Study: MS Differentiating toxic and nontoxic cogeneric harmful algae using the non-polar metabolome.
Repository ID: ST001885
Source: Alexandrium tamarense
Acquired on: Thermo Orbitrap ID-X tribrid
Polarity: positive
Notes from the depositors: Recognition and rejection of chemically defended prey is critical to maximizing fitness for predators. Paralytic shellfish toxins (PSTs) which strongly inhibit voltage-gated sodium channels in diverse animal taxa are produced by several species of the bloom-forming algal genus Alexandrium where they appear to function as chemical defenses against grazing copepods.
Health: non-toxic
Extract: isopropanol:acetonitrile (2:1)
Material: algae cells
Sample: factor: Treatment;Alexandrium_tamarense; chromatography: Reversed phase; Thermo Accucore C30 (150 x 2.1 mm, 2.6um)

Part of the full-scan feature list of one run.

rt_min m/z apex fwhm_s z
9.58 1078.974 1.1e6 3 1
9.58 458.420 8.2e5 204 -
9.58 1322.253 3.9e5 3 1
9.59 1028.958 1.4e6 3 1
9.59 1042.974 1.2e6 3 1
9.59 1092.989 9.8e5 3 1
9.59 963.835 7.9e5 3 1
9.59 1013.851 7.7e5 4 1
9.60 338.342 7.6e5 149 -
9.60 838.822 5.5e5 3 1
9.62 1135.982 3.4e5 3 1
9.63 1105.011 2.4e6 4 1
9.63 1131.026 1.9e6 3 1
9.63 1175.089 6.0e5 4 1
9.63 1201.104 5.1e5 3 1
9.63 1189.104 4.6e5 4 1
9.63 1109.966 4.0e5 4 1
9.63 1215.120 3.4e5 4 1
9.66 908.864 2.1e6 3 1
9.66 1004.958 8.5e5 4 1
9.66 1018.974 6.5e5 3 1
9.66 939.835 4.5e5 4 1
9.67 978.943 3.8e5 3 1
9.67 992.958 2.9e5 4 1
9.68 1241.021 3.4e5 4 1
9.69 960.895 2.7e6 3 1
9.69 1030.974 4.1e5 4 1
9.69 1044.989 4.1e5 3 1
9.69 1129.011 2.8e5 4 1
9.73 1378.316 3.2e5 3 1
9.74 1133.042 5.8e5 5 1
9.74 892.812 3.5e5 3 1
9.74 1088.958 3.0e5 3 1
9.76 1025.905 2.8e5 4 1
9.77 448.327 6.2e5 164 -
9.80 1032.989 1.1e6 3 1
9.80 1047.005 7.0e5 4 1
9.81 936.896 5.5e5 4 1
9.81 967.866 5.3e5 3 1
9.84 279.159 1.1e6 153 -
9.85 894.827 3.2e5 3 1
9.85 964.906 2.9e5 4 1
9.91 920.843 2.8e5 4 1
9.95 493.408 1.7e6 168 -
9.95 473.431 4.1e5 151 -
10.01 480.396 4.6e5 155 -
10.01 205.086 3.3e5 79 -
10.18 1301.166 3.2e5 4 1
10.64 205.086 3.1e5 66 -
10.97 366.264 3.0e5 136 -
11.46 420.885 2.9e5 99 -
11.60 383.204 3.0e5 101 -
11.69 393.297 5.2e5 97 1
11.70 800.604 9.0e5 1 -
11.71 301.141 1.6e6 107 1
11.71 429.240 3.2e5 66 -
11.74 1178.775 4.6e5 6 -
11.75 800.604 2.4e6 2 1
11.75 814.619 1.8e6 2 1
11.75 430.914 1.8e6 7 1
11.75 702.864 1.2e6 7 1
11.75 634.876 1.1e6 7 1
11.75 772.572 9.6e5 4 1
11.75 872.604 7.2e5 4 1
11.75 786.588 6.1e5 3 1
11.75 886.619 4.5e5 4 -
11.75 948.568 3.7e5 2 -
11.75 498.901 1.3e6 8 1
11.75 906.826 7.0e5 7 1
11.75 974.813 6.2e5 6 1
11.75 395.411 4.3e5 4 1
11.76 226.952 2.1e6 7 1
11.76 566.889 1.2e6 7 1
11.76 770.851 1.1e6 7 1
11.76 838.838 9.4e5 7 1
11.76 362.926 9.4e5 7 1
11.76 1042.801 5.8e5 6 1
11.76 158.964 4.6e5 4 -
11.76 1110.788 4.4e5 7 1
11.76 1246.763 3.1e5 5 1
11.88 800.604 1.2e6 4 1
11.88 814.619 6.9e5 3 1
11.88 786.588 2.9e5 3 1
